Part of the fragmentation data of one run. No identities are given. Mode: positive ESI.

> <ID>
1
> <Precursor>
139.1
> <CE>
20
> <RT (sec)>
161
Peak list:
67.1; 62
79.1; 53
81.1; 58
97.1; 100
$$$$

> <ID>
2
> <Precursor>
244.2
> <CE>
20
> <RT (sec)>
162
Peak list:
69.1; 45
72.1; 32
81.1; 25
83.1; 30
95.1; 33
107.1; 31
125.1; 29
180.2; 26
224.2; 32
226.2; 100
$$$$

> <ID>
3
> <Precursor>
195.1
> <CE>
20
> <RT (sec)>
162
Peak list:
103.1; 100
138.1; 27
195.1; 55
$$$$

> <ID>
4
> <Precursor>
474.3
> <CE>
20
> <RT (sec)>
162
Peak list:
89.1; 100
103.0; 77
117.1; 21
133.1; 68
177.1; 27
257.2; 34
441.3; 26
457.3; 29
459.3; 56
474.3; 48
$$$$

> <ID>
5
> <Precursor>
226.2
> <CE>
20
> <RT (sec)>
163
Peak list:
83.1; 14
89.1; 100
93.1; 11
95.1; 16
103.1; 25
109.1; 11
133.1; 60
147.1; 11
151.1; 15
209.1; 28
$$$$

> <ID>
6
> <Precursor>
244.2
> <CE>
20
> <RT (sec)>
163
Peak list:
69.1; 33
72.1; 20
81.1; 26
83.1; 32
95.1; 28
97.1; 30
125.1; 26
143.1; 26
224.2; 23
226.2; 100
$$$$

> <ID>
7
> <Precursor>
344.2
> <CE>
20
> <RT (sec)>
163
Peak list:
87.0; 6
89.1; 100
103.0; 30
117.1; 8
133.1; 58
177.1; 14
325.2; 7
327.2; 76
328.2; 12
344.2; 6
$$$$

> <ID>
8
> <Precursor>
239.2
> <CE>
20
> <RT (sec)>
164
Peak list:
72.1; 73
87.0; 61
88.1; 38
89.1; 100
98.1; 42
105.1; 33
115.0; 57
116.0; 39
181.1; 77
224.2; 81
$$$$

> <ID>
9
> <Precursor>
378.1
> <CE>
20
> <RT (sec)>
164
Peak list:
109.1; 14
137.1; 24
149.1; 100
155.1; 41
166.1; 48
173.1; 38
215.1; 20
229.1; 52
230.1; 23
378.1; 82
$$$$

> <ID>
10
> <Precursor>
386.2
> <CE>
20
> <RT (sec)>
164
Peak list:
89.1; 100
103.0; 63
117.1; 13
133.1; 66
137.1; 15
155.1; 18
177.1; 18
335.2; 14
369.2; 34
371.2; 92
$$$$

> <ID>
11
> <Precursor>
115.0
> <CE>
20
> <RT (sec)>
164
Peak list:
70.1; 100
72.1; 43
$$$$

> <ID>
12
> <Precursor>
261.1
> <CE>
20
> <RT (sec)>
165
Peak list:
97.1; 34
111.0; 33
125.1; 19
139.1; 100
143.1; 30
157.1; 38
229.1; 20
$$$$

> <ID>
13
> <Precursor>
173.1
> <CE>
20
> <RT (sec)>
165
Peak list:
67.1; 63
95.1; 46
109.1; 100
$$$$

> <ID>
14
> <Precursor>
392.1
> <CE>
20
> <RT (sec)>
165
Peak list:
149.1; 11
154.1; 12
180.1; 13
229.1; 34
243.2; 11
257.2; 26
357.2; 13
376.3; 100
377.3; 27
392.1; 45
$$$$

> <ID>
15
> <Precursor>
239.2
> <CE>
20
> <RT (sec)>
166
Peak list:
72.1; 24
89.1; 100
98.1; 20
103.1; 16
105.1; 15
115.0; 15
116.0; 19
133.1; 34
181.1; 48
224.2; 39
$$$$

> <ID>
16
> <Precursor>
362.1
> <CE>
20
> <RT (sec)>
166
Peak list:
120.1; 16
149.1; 28
150.1; 48
151.1; 19
166.1; 8
168.1; 27
195.0; 13
214.1; 7
298.2; 17
362.1; 100
$$$$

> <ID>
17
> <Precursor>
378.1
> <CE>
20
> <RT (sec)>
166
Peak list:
137.1; 18
149.1; 100
155.1; 25
166.1; 50
173.1; 10
173.1; 19
229.1; 32
230.1; 28
360.1; 12
378.1; 63
$$$$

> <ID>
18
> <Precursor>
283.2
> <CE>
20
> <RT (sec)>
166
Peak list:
89.1; 100
93.1; 45
95.1; 49
107.1; 29
133.1; 45
$$$$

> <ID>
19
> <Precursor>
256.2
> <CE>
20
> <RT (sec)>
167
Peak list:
89.1; 100
90.1; 4
133.1; 60
134.1; 6
151.1; 6
177.1; 9
181.1; 5
195.1; 5
239.2; 54
240.2; 7
$$$$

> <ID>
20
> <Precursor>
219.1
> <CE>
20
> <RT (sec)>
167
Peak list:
69.1; 39
87.0; 88
87.1; 27
91.1; 23
101.0; 22
101.1; 45
111.0; 26
115.0; 100
129.1; 41
187.1; 40
$$$$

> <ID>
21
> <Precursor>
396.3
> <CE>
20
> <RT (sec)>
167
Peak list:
85.0; 100
103.0; 73
109.1; 72
117.1; 70
119.1; 70
121.1; 73
131.1; 75
143.1; 79
325.2; 91
377.3; 83
$$$$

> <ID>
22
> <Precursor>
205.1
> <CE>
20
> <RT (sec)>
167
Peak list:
79.1; 25
81.1; 31
95.1; 72
101.1; 35
106.1; 35
111.0; 32
123.1; 100
151.1; 39
169.1; 45
187.1; 36
$$$$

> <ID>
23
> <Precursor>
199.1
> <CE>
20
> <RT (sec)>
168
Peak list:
69.1; 100
$$$$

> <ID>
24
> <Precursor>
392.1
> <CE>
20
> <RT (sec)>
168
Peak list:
149.1; 29
155.0; 17
180.1; 19
229.1; 40
257.2; 29
310.1; 16
337.2; 14
376.3; 100
377.3; 27
392.1; 55
$$$$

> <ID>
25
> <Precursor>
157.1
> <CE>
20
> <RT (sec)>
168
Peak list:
69.1; 64
97.1; 60
111.1; 100
$$$$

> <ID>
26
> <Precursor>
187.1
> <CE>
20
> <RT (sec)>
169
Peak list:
81.1; 37
83.1; 33
95.1; 54
101.1; 100
111.0; 88
123.1; 81
127.1; 32
129.1; 34
137.1; 47
187.1; 36
$$$$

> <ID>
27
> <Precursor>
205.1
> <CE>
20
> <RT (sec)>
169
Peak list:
83.1; 28
95.1; 45
101.1; 28
106.1; 26
110.1; 27
111.0; 58
123.1; 100
151.1; 35
169.1; 44
187.1; 30
$$$$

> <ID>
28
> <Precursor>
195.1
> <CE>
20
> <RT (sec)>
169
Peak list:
70.1; 50
89.1; 100
195.1; 59
$$$$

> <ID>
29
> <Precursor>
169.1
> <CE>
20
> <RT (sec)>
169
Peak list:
79.1; 39
81.1; 60
88.0; 38
95.1; 65
105.1; 87
123.1; 100
151.1; 46
$$$$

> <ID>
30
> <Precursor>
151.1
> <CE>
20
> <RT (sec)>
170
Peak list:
105.1; 96
123.1; 100
$$$$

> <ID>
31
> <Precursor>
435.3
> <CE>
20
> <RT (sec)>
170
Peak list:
155.0; 14
171.1; 13
229.1; 100
230.2; 15
257.2; 38
337.3; 22
383.2; 26
399.2; 45
400.2; 14
401.2; 33
$$$$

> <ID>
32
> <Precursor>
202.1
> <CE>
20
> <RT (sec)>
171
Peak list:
83.1; 28
95.1; 79
100.1; 63
101.1; 52
111.0; 33
123.1; 100
129.1; 33
151.1; 34
169.1; 30
187.1; 35
$$$$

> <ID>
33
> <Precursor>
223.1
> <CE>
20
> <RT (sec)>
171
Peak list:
83.1; 29
89.1; 20
101.0; 32
101.1; 100
111.0; 76
129.1; 66
133.1; 10
147.1; 15
181.1; 11
187.1; 63
$$$$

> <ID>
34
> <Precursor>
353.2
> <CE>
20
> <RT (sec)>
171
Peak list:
79.1; 55
87.0; 65
95.1; 46
107.1; 58
109.1; 70
117.1; 61
121.1; 55
151.1; 49
339.2; 53
351.2; 100
$$$$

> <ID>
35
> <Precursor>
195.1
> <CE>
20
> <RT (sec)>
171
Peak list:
70.1; 13
89.1; 100
103.1; 13
133.1; 18
$$$$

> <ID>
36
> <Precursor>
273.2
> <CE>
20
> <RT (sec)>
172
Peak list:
95.1; 32
123.1; 100
151.1; 40
169.1; 52
$$$$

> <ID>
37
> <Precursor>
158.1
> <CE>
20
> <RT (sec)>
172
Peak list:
84.1; 35
112.1; 45
140.1; 100
$$$$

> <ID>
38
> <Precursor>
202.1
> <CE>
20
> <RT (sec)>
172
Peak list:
79.1; 26
81.1; 30
95.1; 54
100.1; 100
101.1; 54
111.0; 44
123.1; 64
151.1; 29
156.1; 35
184.1; 23
$$$$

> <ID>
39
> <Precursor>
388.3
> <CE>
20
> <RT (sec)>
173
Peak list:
89.1; 29
103.0; 29
109.1; 27
111.0; 31
137.1; 73
155.1; 100
173.1; 36
317.2; 27
335.2; 34
371.2; 40
$$$$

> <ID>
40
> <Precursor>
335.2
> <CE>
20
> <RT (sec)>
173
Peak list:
81.1; 46
87.0; 46
95.1; 47
203.1; 63
241.1; 51
255.1; 100
283.1; 59
301.1; 75
$$$$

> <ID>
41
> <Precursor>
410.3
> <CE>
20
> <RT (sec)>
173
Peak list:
105.1; 14
107.1; 14
117.1; 14
135.1; 13
141.1; 51
355.3; 20
357.3; 100
358.3; 29
359.2; 14
373.3; 17
$$$$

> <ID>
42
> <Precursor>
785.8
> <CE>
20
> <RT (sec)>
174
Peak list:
87.1; 24
89.1; 100
101.1; 28
103.1; 38
115.1; 27
133.1; 79
147.1; 40
177.1; 24
191.1; 29
357.3; 60
$$$$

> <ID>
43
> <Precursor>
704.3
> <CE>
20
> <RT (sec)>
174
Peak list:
87.0; 14
89.1; 100
101.1; 13
103.1; 47
133.1; 62
147.1; 33
159.1; 11
177.1; 16
191.1; 21
205.1; 11
$$$$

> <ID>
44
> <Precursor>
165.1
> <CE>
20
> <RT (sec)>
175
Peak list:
89.1; 100
124.1; 72
$$$$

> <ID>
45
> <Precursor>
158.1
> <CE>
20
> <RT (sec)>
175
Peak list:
70.1; 12
84.1; 14
96.1; 12
112.1; 49
140.1; 100
141.1; 13
158.1; 22
$$$$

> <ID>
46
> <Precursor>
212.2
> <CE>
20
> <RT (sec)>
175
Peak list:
89.1; 100
90.1; 5
107.1; 10
133.1; 43
134.1; 2
151.1; 6
177.1; 5
195.1; 36
196.1; 4
$$$$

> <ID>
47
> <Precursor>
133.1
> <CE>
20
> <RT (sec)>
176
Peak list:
86.1; 100
$$$$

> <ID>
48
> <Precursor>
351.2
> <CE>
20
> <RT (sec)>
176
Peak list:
79.1; 51
87.0; 97
99.1; 48
107.1; 100
109.1; 70
115.0; 57
121.1; 74
151.1; 60
333.2; 60
351.2; 98
$$$$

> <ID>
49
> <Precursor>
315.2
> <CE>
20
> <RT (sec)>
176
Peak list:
71.1; 37
91.1; 37
99.1; 33
105.1; 18
107.1; 29
129.1; 27
151.1; 29
315.2; 100
$$$$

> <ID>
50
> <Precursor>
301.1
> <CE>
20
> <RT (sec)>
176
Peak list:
89.1; 100
113.1; 29
133.1; 51
283.2; 68
$$$$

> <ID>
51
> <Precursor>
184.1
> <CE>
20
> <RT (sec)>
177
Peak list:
89.1; 100
95.1; 35
103.1; 30
123.1; 28
$$$$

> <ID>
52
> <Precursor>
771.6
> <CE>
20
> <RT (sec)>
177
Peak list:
89.1; 100
101.1; 23
103.1; 79
131.1; 21
133.1; 70
145.1; 20
147.1; 38
177.1; 30
191.1; 22
362.1; 27
$$$$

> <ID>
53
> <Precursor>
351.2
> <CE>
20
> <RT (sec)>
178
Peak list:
71.1; 52
81.1; 45
87.0; 84
99.1; 58
107.1; 100
109.1; 61
121.1; 60
203.1; 47
333.2; 61
351.2; 95
$$$$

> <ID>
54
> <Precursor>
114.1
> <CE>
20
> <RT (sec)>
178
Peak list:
79.1; 11
114.1; 100
$$$$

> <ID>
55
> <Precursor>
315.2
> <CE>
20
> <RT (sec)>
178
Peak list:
71.1; 35
91.1; 23
107.1; 33
117.1; 21
121.1; 20
129.1; 41
143.1; 20
151.1; 30
199.1; 21
315.2; 100
$$$$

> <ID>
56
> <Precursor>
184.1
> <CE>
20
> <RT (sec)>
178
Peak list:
81.1; 20
89.1; 100
123.1; 34
$$$$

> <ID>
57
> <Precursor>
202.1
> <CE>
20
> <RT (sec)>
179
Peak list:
79.1; 15
83.1; 17
95.1; 19
100.1; 36
101.1; 14
107.1; 16
123.1; 19
125.1; 14
156.1; 34
184.1; 100
$$$$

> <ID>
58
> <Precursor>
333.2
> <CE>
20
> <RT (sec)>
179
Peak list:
71.1; 25
79.1; 27
87.0; 28
91.1; 27
203.1; 84
241.1; 42
255.1; 78
283.1; 48
301.1; 100
333.2; 38
$$$$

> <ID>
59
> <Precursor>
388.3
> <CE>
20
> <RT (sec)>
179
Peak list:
81.1; 31
89.1; 26
91.1; 31
109.1; 43
111.0; 35
137.1; 71
155.1; 100
173.1; 53
317.2; 42
335.2; 73
$$$$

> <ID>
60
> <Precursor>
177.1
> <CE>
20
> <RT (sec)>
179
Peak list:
132.1; 100
$$$$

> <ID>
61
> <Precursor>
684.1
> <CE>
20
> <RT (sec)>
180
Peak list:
87.1; 17
89.1; 100
101.1; 21
103.1; 48
117.1; 18
133.1; 65
147.1; 39
177.1; 20
191.1; 17
664.5; 23
$$$$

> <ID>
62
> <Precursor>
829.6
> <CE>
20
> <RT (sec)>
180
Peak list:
89.1; 49
103.1; 34
133.1; 39
147.1; 28
337.3; 62
417.2; 100
419.3; 59
435.3; 43
827.6; 41
829.6; 28
$$$$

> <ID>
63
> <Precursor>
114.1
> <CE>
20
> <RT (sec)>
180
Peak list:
69.1; 9
70.1; 6
79.1; 12
96.1; 8
114.1; 7
114.1; 100
$$$$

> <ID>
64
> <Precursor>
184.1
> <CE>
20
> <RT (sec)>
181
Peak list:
89.1; 100
$$$$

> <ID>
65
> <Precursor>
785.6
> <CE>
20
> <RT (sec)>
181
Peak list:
89.1; 37
103.1; 20
133.1; 25
147.1; 16
177.1; 10
191.1; 11
357.3; 100
358.3; 23
375.3; 29
785.6; 34
$$$$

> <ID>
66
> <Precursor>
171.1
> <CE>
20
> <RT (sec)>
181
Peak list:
79.1; 76
93.1; 42
107.1; 100
109.1; 46
114.1; 88
125.1; 53
153.1; 68
$$$$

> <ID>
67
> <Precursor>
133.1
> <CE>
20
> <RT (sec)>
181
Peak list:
86.1; 100
$$$$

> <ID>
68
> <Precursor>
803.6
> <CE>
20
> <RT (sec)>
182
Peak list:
89.1; 56
103.1; 44
133.1; 62
147.1; 25
313.3; 37
357.3; 25
393.2; 100
394.3; 27
410.3; 27
803.5; 48
$$$$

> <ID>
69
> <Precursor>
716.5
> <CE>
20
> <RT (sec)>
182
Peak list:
89.1; 100
101.1; 13
103.1; 58
117.1; 14
133.1; 53
145.1; 15
147.1; 31
177.1; 17
191.1; 21
205.1; 13
$$$$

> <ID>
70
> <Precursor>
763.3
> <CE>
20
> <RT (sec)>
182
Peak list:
87.1; 27
89.1; 99
101.1; 25
103.1; 62
133.1; 100
147.1; 55
177.1; 35
191.1; 33
335.2; 36
357.3; 26
$$$$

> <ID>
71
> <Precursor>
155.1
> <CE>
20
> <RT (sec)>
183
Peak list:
82.1; 23
100.1; 15
109.1; 42
112.1; 37
128.1; 26
140.1; 100
$$$$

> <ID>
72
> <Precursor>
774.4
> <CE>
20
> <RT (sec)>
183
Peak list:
87.1; 25
89.1; 100
101.1; 18
101.1; 25
103.1; 48
133.1; 55
147.1; 46
177.1; 22
191.1; 32
362.1; 26
$$$$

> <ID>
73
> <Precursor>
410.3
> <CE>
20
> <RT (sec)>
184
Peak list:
81.1; 5
133.1; 5
135.1; 5
141.1; 5
155.0; 5
339.3; 5
357.3; 100
358.3; 23
375.3; 10
410.3; 9
$$$$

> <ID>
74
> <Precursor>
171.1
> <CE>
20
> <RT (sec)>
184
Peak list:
67.1; 35
79.1; 66
107.1; 63
114.1; 100
153.1; 78
$$$$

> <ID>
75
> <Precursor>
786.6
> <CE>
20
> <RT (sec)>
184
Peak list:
89.1; 24
103.1; 15
133.1; 17
145.1; 7
147.1; 12
357.3; 100
358.3; 30
375.3; 23
376.3; 9
786.6; 19
$$$$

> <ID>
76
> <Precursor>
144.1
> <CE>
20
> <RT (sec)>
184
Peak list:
69.0; 69
126.1; 100
144.1; 32
$$$$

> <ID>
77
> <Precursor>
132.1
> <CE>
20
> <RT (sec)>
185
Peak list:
86.1; 100
$$$$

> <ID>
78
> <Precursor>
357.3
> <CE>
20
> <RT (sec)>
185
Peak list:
89.1; 38
103.0; 100
117.1; 49
339.2; 40
357.3; 68
$$$$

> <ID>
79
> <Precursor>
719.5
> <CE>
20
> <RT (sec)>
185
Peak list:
89.1; 100
103.1; 69
117.1; 20
133.1; 50
145.1; 15
147.1; 38
177.1; 26
191.1; 21
205.2; 18
719.5; 17
$$$$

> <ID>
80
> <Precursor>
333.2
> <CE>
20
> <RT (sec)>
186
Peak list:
93.1; 25
99.1; 41
203.1; 60
219.1; 38
241.1; 33
255.1; 59
283.1; 47
301.1; 100
315.2; 36
$$$$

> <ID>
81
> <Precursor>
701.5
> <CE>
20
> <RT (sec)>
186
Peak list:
89.1; 100
101.1; 24
101.1; 19
103.1; 51
117.1; 23
133.1; 69
145.1; 21
147.1; 35
177.1; 19
191.1; 30
$$$$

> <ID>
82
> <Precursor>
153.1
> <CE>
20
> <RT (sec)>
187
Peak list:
82.1; 36
100.1; 34
109.1; 100
128.1; 74
$$$$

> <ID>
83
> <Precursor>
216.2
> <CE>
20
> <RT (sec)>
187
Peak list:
69.1; 86
135.1; 53
198.2; 100
$$$$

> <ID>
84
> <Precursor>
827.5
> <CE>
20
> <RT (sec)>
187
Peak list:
89.1; 60
133.1; 34
263.2; 36
337.3; 64
416.3; 32
417.2; 100
418.3; 28
419.3; 45
435.3; 45
827.6; 59
$$$$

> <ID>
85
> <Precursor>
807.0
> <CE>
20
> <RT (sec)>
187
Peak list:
89.1; 100
101.1; 35
103.1; 71
133.1; 75
147.1; 42
191.1; 33
393.2; 87
394.3; 63
417.2; 30
804.6; 51
$$$$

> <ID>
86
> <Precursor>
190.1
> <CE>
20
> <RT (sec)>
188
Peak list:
100.1; 49
128.1; 100
130.1; 86
$$$$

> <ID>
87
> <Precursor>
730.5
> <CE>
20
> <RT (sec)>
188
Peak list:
87.0; 20
87.1; 25
89.1; 100
101.1; 26
101.1; 24
103.1; 55
133.1; 59
147.1; 43
177.1; 33
191.1; 24
$$$$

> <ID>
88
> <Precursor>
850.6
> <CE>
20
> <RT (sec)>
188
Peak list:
89.1; 31
103.1; 45
133.1; 28
287.2; 32
361.3; 29
441.2; 37
459.3; 54
575.5; 100
576.5; 38
577.5; 57
$$$$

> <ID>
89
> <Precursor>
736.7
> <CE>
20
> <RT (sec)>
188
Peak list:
87.0; 25
89.1; 100
103.1; 52
133.1; 87
145.1; 27
147.1; 64
159.1; 38
177.1; 32
191.1; 42
301.1; 59
$$$$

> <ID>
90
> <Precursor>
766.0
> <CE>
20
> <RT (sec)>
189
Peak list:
89.1; 100
101.1; 28
101.1; 27
103.1; 49
133.1; 91
147.1; 52
177.1; 29
191.1; 31
205.1; 24
357.3; 45
$$$$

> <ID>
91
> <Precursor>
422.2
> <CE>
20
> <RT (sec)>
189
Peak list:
69.1; 14
125.1; 11
171.1; 20
171.1; 18
257.2; 77
369.2; 34
385.2; 19
387.2; 100
388.2; 21
405.2; 11
$$$$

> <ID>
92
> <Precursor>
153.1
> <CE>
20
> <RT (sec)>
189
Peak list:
82.1; 47
100.1; 55
109.1; 100
128.1; 85
$$$$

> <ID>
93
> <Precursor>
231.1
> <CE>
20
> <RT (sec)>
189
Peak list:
85.0; 100
$$$$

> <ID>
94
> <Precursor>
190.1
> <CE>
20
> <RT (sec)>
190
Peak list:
100.1; 32
128.1; 99
130.1; 100
$$$$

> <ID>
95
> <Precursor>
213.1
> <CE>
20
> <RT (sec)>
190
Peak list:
69.1; 11
89.1; 100
133.1; 36
195.1; 43
$$$$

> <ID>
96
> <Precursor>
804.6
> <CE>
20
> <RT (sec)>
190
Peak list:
89.1; 45
103.1; 25
133.1; 34
191.1; 24
313.3; 48
393.2; 100
394.3; 28
410.3; 26
411.3; 21
804.6; 33
$$$$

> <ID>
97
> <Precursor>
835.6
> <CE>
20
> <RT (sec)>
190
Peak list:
87.1; 28
89.1; 100
101.1; 28
103.1; 64
133.1; 79
147.1; 42
159.1; 36
191.1; 32
575.5; 36
577.5; 31
$$$$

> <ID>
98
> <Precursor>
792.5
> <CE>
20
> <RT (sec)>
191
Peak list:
87.0; 35
89.1; 100
101.1; 34
103.1; 69
133.1; 93
145.1; 25
147.1; 71
177.1; 56
191.1; 49
792.6; 28
$$$$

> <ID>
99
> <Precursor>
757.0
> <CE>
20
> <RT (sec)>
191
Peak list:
87.0; 25
87.1; 21
89.1; 100
101.1; 38
103.1; 61
133.1; 69
145.1; 25
147.1; 55
177.1; 30
191.1; 23
$$$$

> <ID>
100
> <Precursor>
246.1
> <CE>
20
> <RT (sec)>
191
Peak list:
152.1; 100
167.1; 70
177.1; 71
246.1; 95
246.2; 62
$$$$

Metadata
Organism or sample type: Homo sapiens
Mass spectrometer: Bruker Impact II QqTOF
Preparation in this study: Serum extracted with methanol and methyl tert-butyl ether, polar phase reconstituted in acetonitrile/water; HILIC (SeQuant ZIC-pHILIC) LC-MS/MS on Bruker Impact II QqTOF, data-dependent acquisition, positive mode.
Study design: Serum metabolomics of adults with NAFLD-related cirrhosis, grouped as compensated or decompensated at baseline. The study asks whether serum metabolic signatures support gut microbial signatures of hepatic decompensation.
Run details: clinical group: compensated NAFLD-related cirrhosis; method: HILIC; SeQuant ZIC-pHILIC Column; Bruker Impact II QqTOF; material: serum; chromatography: HILIC; SeQuant ZIC-pHILIC Column
Study: Cirrhosis-related metabolomics study
Accession: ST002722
